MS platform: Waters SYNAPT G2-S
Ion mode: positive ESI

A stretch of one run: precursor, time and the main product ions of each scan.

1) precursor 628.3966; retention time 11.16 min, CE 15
masses: [628.3962, 526.2890, 270.8533, 376.8815, 604.5381, 443.2707, 545.7730, 274.9876, 276.2358, 309.7608]
heights: [100, 18, 18, 16, 15, 14, 12, 12, 10, 10]

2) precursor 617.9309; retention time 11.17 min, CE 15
masses: [576.3861, 461.4775, 352.8062, 576.8793, 280.9405, 536.6949, 419.0759, 500.2793, 586.7225, 570.8055]
heights: [100, 93, 73, 64, 62, 62, 59, 59, 53, 51]

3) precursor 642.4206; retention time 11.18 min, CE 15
masses: [312.2942, 370.8686, 229.0215, 227.2008, 482.0944, 241.0016, 552.8723, 471.1741, 619.4443, 614.8593]
heights: [100, 83, 77, 69, 67, 62, 58, 50, 50, 46]

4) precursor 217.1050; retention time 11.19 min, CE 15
masses: [149.0815, 175.1363, 177.0797, 146.0971, 184.1136, 175.0990, 137.1052, 177.1181, 190.1098, 143.0724]
heights: [100, 81, 75, 62, 62, 57, 40, 38, 38, 38]

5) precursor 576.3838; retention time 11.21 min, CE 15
masses: [576.3847, 183.9327, 322.9205, 529.2053, 538.5082, 324.9399, 165.1973, 236.0231, 563.7392, 368.9559]
heights: [100, 8, 5, 5, 4, 4, 4, 4, 4, 3]

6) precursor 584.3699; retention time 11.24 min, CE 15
masses: [554.3738, 252.9464, 158.9618, 158.9662, 384.1293, 187.0401, 247.0924, 554.3630, 316.8596, 296.9900]
heights: [100, 63, 49, 48, 45, 42, 42, 42, 41, 40]

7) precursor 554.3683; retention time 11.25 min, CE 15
masses: [554.3696, 512.4011, 476.8099, 216.8393, 285.8235, 133.0877, 320.1591, 313.0812, 283.2622, 352.8024]
heights: [100, 11, 10, 10, 9, 7, 7, 7, 6, 6]

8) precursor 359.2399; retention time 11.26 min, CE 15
masses: [359.2395, 301.0822, 184.8914, 250.0821, 219.1259, 341.1705, 225.0124, 166.0884, 307.1316, 287.0383]
heights: [100, 8, 6, 5, 5, 4, 4, 4, 4, 3]

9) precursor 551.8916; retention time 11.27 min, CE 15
masses: [510.8460, 518.3308, 483.0137, 298.3439, 525.2836, 168.9860, 291.1578, 334.1855, 174.0508, 190.0517]
heights: [100, 42, 38, 36, 29, 27, 26, 26, 24, 24]

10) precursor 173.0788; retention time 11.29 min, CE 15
masses: [130.0650, 167.8363, 149.8830, 132.0477, 159.1073, 163.1715, 109.0096, 134.0715, 144.0832, 113.0555]
heights: [100, 61, 50, 43, 43, 43, 37, 36, 35, 31]

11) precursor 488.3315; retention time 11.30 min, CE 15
masses: [488.3290, 412.3602, 113.9767, 348.6840, 285.2359, 379.7034, 216.9223, 328.7118, 294.9000, 426.1541]
heights: [100, 21, 19, 15, 14, 14, 13, 13, 12, 11]

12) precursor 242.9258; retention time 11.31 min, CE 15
masses: [175.0845, 213.1281, 130.0414, 132.1024, 163.1004, 147.0919, 179.2223, 192.0735, 108.0455, 214.9813]
heights: [100, 87, 56, 56, 56, 51, 51, 51, 49, 49]

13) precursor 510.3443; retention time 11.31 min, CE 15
masses: [200.8647, 232.9818, 496.3819, 493.0523, 271.1179, 255.0975, 429.3489, 106.9509, 371.1282, 133.0866]
heights: [100, 85, 74, 68, 64, 55, 53, 49, 49, 49]

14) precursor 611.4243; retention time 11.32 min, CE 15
masses: [611.4233, 355.0748, 382.9947, 538.3601, 477.8067, 481.4323, 202.8582, 266.9987, 600.2019, 384.4419]
heights: [100, 14, 9, 8, 8, 8, 8, 7, 7, 6]

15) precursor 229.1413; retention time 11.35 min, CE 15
masses: [229.1435, 181.0865, 212.1465, 172.8142, 144.0780, 211.0760, 190.1963, 229.1375, 124.0971, 162.1048]
heights: [100, 84, 84, 78, 68, 66, 59, 59, 57, 57]

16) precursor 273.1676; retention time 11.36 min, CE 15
masses: [273.1700, 150.0653, 142.0777, 150.0702, 217.1464, 231.1053, 100.0762, 215.1670, 242.2263, 163.1325]
heights: [100, 54, 39, 34, 32, 32, 29, 29, 29, 27]

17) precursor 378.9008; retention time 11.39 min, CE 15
masses: [336.1865, 339.1543, 125.1081, 132.0589, 294.1015]
heights: [100, 83, 50, 40, 36]

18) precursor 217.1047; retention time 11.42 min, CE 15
masses: [175.9616, 187.2313, 211.7628, 182.9106, 159.0252, 146.0780, 178.1914, 177.2263, 217.1062, 151.9988]
heights: [100, 82, 82, 71, 67, 64, 64, 62, 58, 58]

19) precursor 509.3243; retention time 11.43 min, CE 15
masses: [410.6722, 120.9853, 381.9133, 470.0941, 366.0851, 189.1623, 415.4284, 414.0309, 150.9767, 395.9555]
heights: [100, 82, 78, 70, 66, 64, 64, 62, 56, 56]

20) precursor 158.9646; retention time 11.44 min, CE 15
masses: [107.0722, 121.0744, 121.0640, 122.0861, 121.0788, 120.0466, 130.0420, 116.0524, 119.0614]
heights: [100, 81, 70, 58, 46, 40, 40, 38, 35]

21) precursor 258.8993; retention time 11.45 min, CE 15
masses: [136.0861, 216.1338, 108.0681, 161.1108, 147.0815, 228.1821, 137.1102, 217.1238, 144.0808, 160.1120]
heights: [100, 81, 77, 71, 62, 62, 60, 54, 50, 48]

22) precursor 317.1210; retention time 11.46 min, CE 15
masses: [246.1006, 317.1233, 174.1301, 184.8907, 118.0750, 176.1431, 304.2141, 214.1591, 302.2483, 297.7289]
heights: [100, 96, 83, 74, 69, 65, 52, 48, 46, 37]

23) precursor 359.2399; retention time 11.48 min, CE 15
masses: [359.2408, 212.9359, 262.3129, 200.0052, 128.1690, 321.8123, 340.2564, 282.8836, 180.9598, 268.9802]
heights: [100, 10, 9, 9, 8, 7, 6, 6, 6, 6]

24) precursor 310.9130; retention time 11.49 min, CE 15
masses: [253.0327, 236.1163, 300.1888, 139.0130, 207.1170, 242.1973, 271.0701, 192.0439, 300.2533, 175.0352]
heights: [100, 44, 44, 41, 41, 36, 36, 34, 34, 30]

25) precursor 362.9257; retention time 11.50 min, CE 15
masses: [304.1873, 176.9870, 170.9430, 243.1029, 274.1881, 236.1030, 353.1888, 142.0218, 276.1880, 282.7944]
heights: [100, 88, 70, 70, 60, 50, 42, 34, 34, 32]

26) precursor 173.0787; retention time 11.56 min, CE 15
masses: [144.0839, 145.1024, 113.0336, 134.0729, 167.9276, 136.9030, 158.0947, 117.0584, 173.0752, 123.0712]
heights: [100, 80, 62, 60, 60, 58, 58, 56, 56, 47]

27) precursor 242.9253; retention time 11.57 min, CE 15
masses: [200.0933, 146.0872, 162.0899, 159.0803, 211.0600, 145.0766, 228.1456, 235.7720, 228.1739, 200.1445]
heights: [100, 77, 75, 64, 59, 52, 52, 52, 50, 48]

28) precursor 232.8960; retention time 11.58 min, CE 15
masses: [128.0638, 105.0697, 107.0572, 149.9179, 180.0997, 185.1294, 215.0970, 162.1292, 221.1151, 191.2179]
heights: [100, 63, 60, 60, 60, 56, 53, 42, 42, 40]

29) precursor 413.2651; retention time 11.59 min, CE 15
masses: [189.0481, 409.0467, 354.1955, 406.7040, 179.8288, 171.0021, 282.1139, 295.0012]
heights: [100, 97, 87, 77, 67, 47, 47, 47]

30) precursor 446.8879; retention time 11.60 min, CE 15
masses: [107.9569, 291.1995, 312.9035, 400.1326, 174.9370, 200.8159, 384.3626, 242.9285, 178.0205, 184.8903]
heights: [100, 100, 72, 72, 72, 67, 67, 60, 59, 59]

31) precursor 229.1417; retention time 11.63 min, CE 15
masses: [102.0264, 212.0302, 174.1288, 135.0427, 214.0783, 189.1141, 173.1064, 163.1185, 144.0826, 147.0782]
heights: [100, 98, 93, 65, 63, 60, 56, 53, 47, 47]

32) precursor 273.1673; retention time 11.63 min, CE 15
masses: [273.1672, 128.0472, 158.0986, 123.0530, 172.1214, 196.1114, 233.0891, 212.1171, 176.1416, 133.0767]
heights: [100, 39, 39, 32, 32, 30, 29, 28, 27, 26]

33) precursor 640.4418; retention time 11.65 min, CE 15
masses: [640.4443, 283.2643, 158.0349, 585.1337, 198.9975, 254.9393, 312.0755, 601.4192, 284.8295, 311.2976]
heights: [100, 16, 15, 15, 10, 9, 8, 8, 8, 7]

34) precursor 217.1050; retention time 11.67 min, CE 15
masses: [217.1053, 155.0353, 102.9190, 203.9126, 161.0808, 107.0619, 147.0979, 201.2324, 106.9576, 180.0351]
heights: [100, 66, 53, 51, 50, 48, 43, 43, 41, 40]

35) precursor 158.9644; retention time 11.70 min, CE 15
masses: [146.0714, 143.0713, 115.0548, 130.0632, 116.0608, 128.0629]
heights: [100, 97, 52, 31, 23, 21]

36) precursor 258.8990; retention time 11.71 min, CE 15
masses: [175.0842, 161.1318, 203.0216, 106.0667, 243.2014, 203.1180, 207.1019, 161.1148, 147.0813, 174.1026]
heights: [100, 77, 64, 62, 62, 59, 56, 56, 54, 54]

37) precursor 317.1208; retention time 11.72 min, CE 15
masses: [317.1190, 273.0576, 177.0657, 174.1458, 276.1675, 184.9607, 135.0026, 152.1296, 206.0915]
heights: [100, 33, 25, 21, 21, 17, 15, 15, 11]

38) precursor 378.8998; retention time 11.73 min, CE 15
masses: [339.1936, 321.1756, 228.0324, 244.0749, 205.1748, 184.8927, 195.9939, 146.0980, 361.2021]
heights: [100, 84, 70, 43, 41, 39, 34, 27, 27]

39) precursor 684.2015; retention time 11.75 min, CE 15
masses: [341.0201, 429.0840, 266.9994, 207.0314, 221.0839, 430.0880, 355.0761, 342.0134, 281.0509, 355.0688]
heights: [100, 59, 45, 44, 43, 37, 35, 32, 32, 26]

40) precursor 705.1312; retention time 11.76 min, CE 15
masses: [705.1321, 694.6641, 191.2317, 467.2777, 607.3729, 610.4067, 131.1171, 182.0564, 275.0826, 657.9388]
heights: [100, 11, 8, 8, 8, 7, 7, 7, 7, 7]

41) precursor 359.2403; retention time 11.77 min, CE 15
masses: [359.2381, 313.2052, 329.0537, 143.8812, 247.0338, 123.0785, 258.0066, 159.1138, 240.2650, 247.2534]
heights: [100, 19, 18, 10, 9, 8, 8, 8, 8, 8]

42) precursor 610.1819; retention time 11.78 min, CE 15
masses: [355.0701, 266.9991, 221.0849, 356.0729, 281.0514, 147.0659, 357.0668, 267.9999, 400.9823, 283.0487]
heights: [100, 81, 59, 46, 40, 36, 20, 18, 16, 15]

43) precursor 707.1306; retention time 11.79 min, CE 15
masses: [707.1379, 707.1230, 267.0694, 242.8487, 376.1103, 362.3196, 300.7874, 321.1741, 584.4629, 506.8074]
heights: [100, 67, 40, 39, 37, 36, 35, 33, 32, 30]

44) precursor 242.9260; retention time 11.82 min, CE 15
masses: [124.0852, 117.0584, 191.9681, 189.0541, 183.0829, 205.1001, 183.8141, 187.0975, 126.0513, 171.0781]
heights: [100, 80, 69, 64, 55, 54, 52, 47, 43, 38]

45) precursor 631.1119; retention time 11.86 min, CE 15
masses: [631.1097, 158.9626, 602.4202, 617.9790, 450.2459, 213.0506, 242.9222, 231.1160, 510.3465, 338.8466]
heights: [100, 19, 18, 10, 10, 8, 8, 7, 7, 7]

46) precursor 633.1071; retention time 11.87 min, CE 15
masses: [633.1127, 226.9506, 327.0034, 158.9664, 123.9443, 343.0312, 357.1992, 430.9021, 461.3695, 295.0893]
heights: [100, 41, 16, 15, 14, 12, 11, 11, 10, 9]

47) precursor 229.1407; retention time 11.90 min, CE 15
masses: [229.1442, 171.0735, 162.1013, 213.1252, 214.1102, 144.0661, 185.0945, 213.1115, 175.1191, 192.1801]
heights: [100, 90, 86, 79, 69, 62, 58, 56, 52, 51]

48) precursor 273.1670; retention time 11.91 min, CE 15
masses: [273.1649, 273.1711, 170.7933, 176.1429, 149.0730, 165.0728, 231.1826, 254.1455, 215.1388, 264.7173]
heights: [100, 66, 54, 54, 52, 50, 42, 42, 37, 36]

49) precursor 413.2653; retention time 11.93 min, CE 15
masses: [233.1121, 402.7116, 301.1381, 218.8321, 355.1585, 395.4729, 171.1192, 277.7206, 288.1281, 174.8875]
heights: [100, 100, 94, 91, 88, 88, 84, 78, 75, 72]

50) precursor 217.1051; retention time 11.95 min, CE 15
masses: [217.1021, 136.1080, 217.1081, 128.0642, 183.0507, 173.9843, 114.0606, 128.0599, 106.0678, 206.0620]
heights: [100, 77, 75, 74, 73, 64, 61, 61, 59, 57]

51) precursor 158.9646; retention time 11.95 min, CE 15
masses: [114.0933, 145.0901, 120.0685, 116.0554, 119.0587]
heights: [100, 97, 80, 43, 43]

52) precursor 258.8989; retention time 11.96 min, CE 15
masses: [216.1564, 230.0181, 153.0680, 157.1037, 120.0823, 159.1060, 160.0845, 188.1178, 219.1251, 200.1464]
heights: [100, 100, 91, 84, 81, 79, 65, 60, 58, 49]

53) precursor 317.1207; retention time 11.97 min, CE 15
masses: [317.1217, 114.0304, 184.9782, 255.0970, 254.2388, 194.1186, 171.1017, 184.8911, 131.0846]
heights: [100, 39, 37, 35, 33, 30, 23, 23, 21]

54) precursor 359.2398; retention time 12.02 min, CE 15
masses: [359.2393, 281.1464, 159.0343, 263.1586, 281.2390, 162.1012, 323.8925, 277.0435, 219.1172, 289.8724]
heights: [100, 15, 15, 14, 14, 14, 13, 12, 12, 11]

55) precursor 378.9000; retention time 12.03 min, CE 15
masses: [209.9019, 212.9296, 175.0417, 204.2511, 242.8916, 173.9504, 295.2226, 315.2545, 254.2525, 273.1878]
heights: [100, 90, 85, 73, 73, 71, 67, 67, 58, 58]

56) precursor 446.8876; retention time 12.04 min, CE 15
masses: [382.0758, 184.8909, 347.2047, 311.0808, 174.0043, 323.6953, 196.0010, 370.1578, 180.9891, 174.0838]
heights: [100, 68, 61, 59, 39, 38, 35, 35, 29, 24]

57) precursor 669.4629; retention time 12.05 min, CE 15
masses: [669.4653, 289.0702, 593.2451, 443.0004, 122.9208, 632.9078, 474.2169, 583.8956, 369.4429, 313.3043]
heights: [100, 49, 24, 21, 18, 18, 17, 17, 16, 16]

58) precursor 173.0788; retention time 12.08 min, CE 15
masses: [148.0846, 130.0650, 136.8978, 144.0837, 131.0621, 147.0892, 103.0587, 159.1044, 160.1387, 122.9714]
heights: [100, 95, 80, 72, 71, 71, 64, 62, 58, 53]

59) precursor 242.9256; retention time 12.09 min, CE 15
masses: [153.8962, 228.1160, 156.0538, 135.8234, 174.0829, 218.9898, 230.2863, 121.0751, 147.1158, 179.2325]
heights: [100, 82, 59, 55, 55, 53, 52, 45, 39, 35]

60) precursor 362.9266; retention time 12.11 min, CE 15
masses: [114.0699, 330.3381, 335.1441, 294.2173, 189.0954, 266.3360, 317.1530]
heights: [100, 81, 77, 74, 71, 71, 52]

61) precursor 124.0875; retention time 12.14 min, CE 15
masses: [124.0886, 121.9415, 115.0627, 102.9434, 106.0622, 112.0736, 104.9748, 117.9373, 117.1328]
heights: [100, 35, 26, 24, 16, 16, 13, 13, 12]

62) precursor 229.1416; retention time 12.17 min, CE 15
masses: [158.0960, 229.1433, 212.1011, 146.0909, 189.1165, 197.1114, 197.0810, 188.1178, 191.0940, 141.0682]
heights: [100, 84, 78, 76, 67, 65, 61, 52, 48, 46]

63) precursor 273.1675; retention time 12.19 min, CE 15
masses: [273.1693, 119.0742, 165.0717, 176.0941, 199.0985, 231.1266, 131.0712, 142.0771, 154.0620, 230.1278]
heights: [100, 18, 12, 11, 10, 10, 9, 9, 9, 9]

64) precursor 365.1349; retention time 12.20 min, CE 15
masses: [365.1377, 253.1236, 184.9835, 290.2314, 323.1006]
heights: [100, 54, 42, 28, 23]

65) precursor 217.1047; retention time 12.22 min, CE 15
masses: [217.1042, 158.0704, 170.1111, 213.8489, 187.8900, 183.0893, 122.1058, 194.8220, 150.9327, 109.0109]
heights: [100, 56, 55, 54, 52, 45, 42, 40, 37, 31]

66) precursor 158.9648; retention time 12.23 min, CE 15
masses: [115.0526, 156.0786, 148.0772, 147.0775, 143.0734, 146.0875]
heights: [100, 79, 76, 69, 52, 52]

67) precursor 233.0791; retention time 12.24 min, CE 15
masses: [174.1283, 105.0706, 170.0945, 176.0924, 134.0991, 204.1198, 146.0997, 134.0337, 135.0022, 175.1110]
heights: [100, 94, 89, 89, 86, 86, 75, 69, 64, 58]

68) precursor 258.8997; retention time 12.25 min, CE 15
masses: [189.0631, 242.1317, 106.1321, 177.1164, 123.0828, 218.1791, 232.1023, 169.8023, 202.0992, 106.0664]
heights: [100, 84, 82, 63, 59, 59, 59, 53, 53, 51]

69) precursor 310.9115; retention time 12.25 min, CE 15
masses: [159.0925, 123.0833, 122.0863, 189.0485, 236.1238, 161.0956, 269.2742, 170.0816, 206.0677, 278.2065]
heights: [100, 86, 73, 60, 58, 57, 51, 40, 38, 33]

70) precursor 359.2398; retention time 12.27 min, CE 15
masses: [359.2419, 283.0342, 221.0812, 181.8799, 224.0291, 224.1984, 113.9813, 144.9773, 335.1279, 149.1187]
heights: [100, 18, 11, 10, 10, 9, 9, 9, 7, 7]

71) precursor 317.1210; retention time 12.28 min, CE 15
masses: [270.2601, 277.0371, 189.0181, 317.1184, 234.9231, 286.1385, 173.8979, 232.8108, 190.1225, 125.1330]
heights: [100, 93, 88, 86, 70, 58, 53, 49, 46, 44]

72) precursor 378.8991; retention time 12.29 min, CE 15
masses: [304.1884, 306.9937, 232.1768, 309.0035, 232.0576, 352.0763, 114.0653, 251.0347, 207.0796, 349.8782]
heights: [100, 71, 68, 68, 63, 63, 58, 56, 46, 46]

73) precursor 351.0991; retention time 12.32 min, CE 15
masses: [183.1066, 219.1647, 230.1382, 304.2656, 216.8340, 291.1815, 304.2542, 160.2091, 204.1414]
heights: [100, 97, 89, 68, 57, 51, 46, 43, 41]

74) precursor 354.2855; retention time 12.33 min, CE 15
masses: [340.8809, 294.3258, 309.2343, 244.2137, 204.0683, 256.1191, 266.9992, 281.0527, 311.0853, 103.0743]
heights: [100, 96, 96, 92, 79, 63, 63, 63, 63, 58]

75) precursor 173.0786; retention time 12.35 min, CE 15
masses: [170.9077, 158.0250, 159.1643, 110.0446, 119.0697, 153.9436, 157.0410, 155.0779, 162.9204, 168.8510]
heights: [100, 87, 78, 65, 65, 63, 63, 61, 61, 59]

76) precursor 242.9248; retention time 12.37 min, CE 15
masses: [170.0932, 124.0868, 135.1046, 106.9143, 186.1028, 176.0632, 130.0657, 179.0735, 198.1274, 140.0587]
heights: [100, 91, 81, 59, 52, 50, 46, 39, 37, 35]

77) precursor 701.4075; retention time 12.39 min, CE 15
masses: [701.4030, 584.4479, 610.0657, 226.9465, 276.0440, 581.8915, 361.9910, 467.5397, 586.7980, 321.0052]
heights: [100, 36, 27, 21, 20, 19, 18, 17, 17, 15]

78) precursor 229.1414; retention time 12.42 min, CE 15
masses: [131.0746, 172.1006, 229.1394, 184.0963, 198.0874, 163.1352, 202.1312, 212.1013, 131.0617, 188.0823]
heights: [100, 75, 73, 60, 48, 46, 45, 43, 40, 40]

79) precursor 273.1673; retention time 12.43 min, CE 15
masses: [273.1675, 262.0996, 150.9471, 131.0846, 152.0639, 216.1010, 172.1092, 258.1576, 156.0811, 120.0831]
heights: [100, 35, 32, 32, 29, 25, 23, 23, 22, 20]

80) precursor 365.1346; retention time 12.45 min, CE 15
masses: [216.1121, 116.0815, 112.0893, 161.7974, 289.2299, 200.1085, 231.0653, 324.9894, 228.1135]
heights: [100, 77, 53, 53, 50, 47, 47, 47, 44]

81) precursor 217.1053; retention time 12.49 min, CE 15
masses: [190.8358, 148.0902, 162.0867, 118.9886, 130.0796, 149.1907, 170.0952, 136.0997, 140.9107, 178.8339]
heights: [100, 83, 83, 81, 81, 81, 75, 71, 67, 63]

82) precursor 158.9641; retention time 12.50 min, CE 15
masses: [130.1203, 123.0802, 122.0817, 119.0592, 105.9604, 115.0519, 133.0659, 132.0753, 120.0781, 115.0673]
heights: [100, 87, 74, 55, 53, 49, 49, 47, 40, 36]

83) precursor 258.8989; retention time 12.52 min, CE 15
masses: [129.0530, 134.0714, 160.1135, 148.0889, 182.0928, 175.0327, 147.1077, 163.1239, 124.0184, 204.1399]
heights: [100, 97, 80, 73, 73, 67, 65, 63, 59, 50]

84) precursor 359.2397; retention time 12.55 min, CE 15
masses: [359.2373, 147.9014, 279.8114, 287.2964, 293.0048, 158.8511, 302.7225, 315.1495, 325.0351, 235.2189]
heights: [100, 23, 17, 16, 16, 15, 15, 14, 14, 13]

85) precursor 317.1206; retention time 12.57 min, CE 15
masses: [198.0779, 280.1725, 317.1231, 270.8001, 151.1269, 278.1321, 270.8785, 176.0775, 183.9068, 270.9548]
heights: [100, 93, 67, 51, 51, 49, 44, 40, 40, 40]

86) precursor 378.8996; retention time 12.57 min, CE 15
masses: [157.8125, 215.9118, 349.9252, 340.3596, 355.9285, 184.8896, 252.9807, 215.9451, 251.1266]
heights: [100, 96, 92, 77, 77, 69, 69, 58, 58]

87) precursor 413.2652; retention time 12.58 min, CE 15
masses: [148.1959, 273.7209, 294.8693, 354.1622, 209.1480, 154.9715, 241.1064, 234.8089, 123.1026, 343.2333]
heights: [100, 94, 87, 87, 71, 68, 67, 58, 48, 48]

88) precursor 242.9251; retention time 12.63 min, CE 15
masses: [123.0905, 158.1004, 229.1106, 189.1155, 160.0752, 191.0700, 170.0809, 102.0358, 148.0849, 169.0728]
heights: [100, 90, 81, 76, 69, 69, 67, 60, 60, 55]

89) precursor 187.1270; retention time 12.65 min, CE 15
masses: [120.0822, 156.0798, 117.0565, 104.0481, 145.0765, 104.0526, 133.0646, 132.0757, 114.0535, 103.0543]
heights: [100, 73, 61, 61, 56, 55, 44, 41, 41, 37]

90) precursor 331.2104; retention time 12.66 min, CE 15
masses: [193.0545, 194.0596, 228.0235, 259.0360, 204.1745, 263.1283, 240.2657, 273.0599, 211.0607, 241.0535]
heights: [100, 68, 50, 44, 43, 40, 36, 36, 35, 32]

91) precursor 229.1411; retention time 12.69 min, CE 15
masses: [121.0795, 229.1399, 148.0869, 222.2228, 164.0533, 145.0896, 186.1264, 220.2106, 226.1260, 133.0862]
heights: [100, 85, 46, 42, 38, 36, 35, 35, 32, 27]

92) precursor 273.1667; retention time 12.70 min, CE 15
masses: [273.1681, 236.7799, 135.9839, 192.1224, 117.0559, 176.0924, 196.1107, 230.1149, 215.0994, 176.1066]
heights: [100, 69, 67, 53, 51, 49, 49, 49, 41, 39]

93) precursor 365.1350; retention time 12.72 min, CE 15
masses: [204.0808, 354.3801, 144.0910, 357.9477, 352.7325, 325.1720, 137.1301, 238.2482, 275.2565, 159.9988]
heights: [100, 81, 75, 72, 69, 62, 59, 59, 56, 53]

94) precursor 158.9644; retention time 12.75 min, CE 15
masses: [136.0909, 104.0506, 142.0633, 157.0874, 106.0750, 118.1472, 117.1548, 148.0817, 134.0580, 146.0738]
heights: [100, 94, 86, 83, 77, 74, 69, 69, 60, 57]

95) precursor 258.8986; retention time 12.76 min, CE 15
masses: [162.1071, 146.0840, 230.8435, 202.0994, 218.1496, 159.9912, 149.0823, 111.0423, 218.1217, 111.0785]
heights: [100, 86, 86, 61, 61, 59, 57, 54, 52, 48]

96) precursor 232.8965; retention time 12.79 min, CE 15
masses: [132.0687, 159.0825, 118.0650, 148.1120, 205.1177, 136.0860, 190.1071, 190.1161, 164.0715, 174.1318]
heights: [100, 64, 58, 57, 54, 51, 45, 45, 39, 37]

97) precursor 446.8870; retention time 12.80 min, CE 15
masses: [107.9677, 191.8892, 300.2034, 232.9540, 345.0901, 401.0945, 391.9771, 175.9413, 157.0668, 312.0166]
heights: [100, 82, 69, 59, 56, 51, 44, 43, 41, 41]

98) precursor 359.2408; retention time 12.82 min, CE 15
masses: [359.2388, 295.8121, 313.9053, 181.8783, 343.3537, 283.9942, 298.8202, 225.8702, 335.9237, 139.0541]
heights: [100, 19, 18, 17, 17, 15, 15, 13, 13, 13]

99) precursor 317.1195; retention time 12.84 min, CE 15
masses: [317.1193, 134.0996, 147.0674, 219.7477, 199.1315, 179.1499, 138.0172, 160.0813, 136.9234, 250.1347]
heights: [100, 83, 64, 63, 59, 51, 44, 44, 40, 40]

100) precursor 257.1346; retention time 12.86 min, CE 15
masses: [176.1153, 135.0680, 196.9458, 198.1037, 171.1074, 231.1329, 157.0681, 175.1049, 128.0495, 161.1174]
heights: [100, 75, 67, 65, 58, 57, 48, 48, 45, 40]
